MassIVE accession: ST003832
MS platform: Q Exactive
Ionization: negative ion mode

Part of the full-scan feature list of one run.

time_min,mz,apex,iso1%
0.11,273.884,4.8e4,-
0.16,116.929,5.7e5,-
0.16,129.020,3.3e5,-
0.16,195.906,1.2e5,9
0.19,117.929,6.4e4,-
0.23,272.884,2.5e5,-
0.26,129.020,3.6e5,-
0.37,117.020,4.1e5,-
0.37,129.020,3.4e5,-
0.65,135.945,1.7e5,-
0.76,129.020,3.4e5,-
0.78,116.929,1.2e5,-
0.81,135.945,1.8e5,4
0.83,166.055,5.1e5,-
0.83,129.020,3.4e5,-
1.43,747.523,3.3e5,-
1.43,819.525,1.5e5,47
1.43,838.569,1.5e5,50
1.43,773.541,1.1e5,-
1.43,865.512,1.1e5,64
1.43,821.539,9.1e4,38
1.43,867.525,6.3e4,55
1.43,907.540,4.7e4,-
1.43,745.509,4.3e4,-
1.45,465.306,4.3e4,26
1.45,883.543,4.5e5,59
1.45,748.535,3.1e5,36
1.45,760.521,2.9e5,44
1.45,786.537,2.9e5,45
1.45,834.535,2.8e5,69
1.45,861.559,2.6e5,50
1.45,836.553,2.6e5,47
1.45,810.536,2.3e5,47
1.45,863.574,2.0e5,44
1.45,812.551,1.7e5,47
1.45,775.557,1.5e5,71
1.45,857.528,1.2e5,51
1.45,774.549,1.1e5,-
1.45,911.572,1.1e5,52
1.45,913.588,1.1e5,40
1.45,393.770,8.7e4,33
1.45,98.398,8.1e4,-
1.45,859.542,7.1e4,62
1.45,814.567,7.1e4,36
1.45,909.557,6.4e4,57
1.45,833.524,5.7e4,-
1.45,463.266,5.2e4,52
1.45,87.620,4.5e4,-
1.45,98.510,4.3e4,-
1.47,484.307,2.0e5,28
1.47,534.303,7.0e4,28
1.48,750.553,4.5e5,48
1.48,764.531,3.7e5,45
1.48,722.519,3.5e5,47
1.48,626.275,1.4e5,30
1.48,945.365,1.0e5,70
1.48,738.514,9.8e4,-
1.48,746.517,8.5e4,-
1.48,434.310,8.1e4,27
1.50,328.287,4.6e4,-
1.51,742.544,2.7e5,47
1.51,312.292,1.6e5,23
1.51,896.609,1.2e5,50
1.51,284.260,8.2e4,17
1.51,282.281,7.6e4,13
1.51,740.529,7.1e4,44
1.51,714.514,6.8e4,49
1.51,536.506,6.5e4,43
1.52,339.201,5.9e4,23
1.53,870.595,5.8e5,46
1.53,868.580,5.3e5,51
1.53,842.565,4.2e5,46
1.53,844.580,3.4e5,-
1.53,892.578,1.8e5,48
1.53,806.598,1.7e5,49
1.53,894.594,1.6e5,47
1.53,828.582,1.6e5,47
1.53,325.185,1.5e5,17
1.53,866.564,1.4e5,54
1.53,716.529,1.2e5,48
1.53,804.583,8.9e4,-
1.53,779.570,8.2e4,-
1.53,890.560,7.9e4,68
1.53,253.218,6.4e4,20
1.53,826.566,5.9e4,54
1.53,94.069,5.7e4,-
1.53,918.593,4.9e4,46
1.53,297.154,4.5e4,12
1.53,852.585,4.3e4,56
1.55,311.170,1.1e5,22
1.56,848.610,5.9e5,42
1.56,281.249,2.5e5,22
1.56,856.616,1.3e5,60
1.56,854.601,1.0e5,55
1.56,298.944,9.5e4,-
1.56,816.546,8.7e4,39
1.56,806.562,8.4e4,52
1.56,91.178,8.1e4,-
1.56,265.149,8.0e4,16
1.56,840.548,7.3e4,48
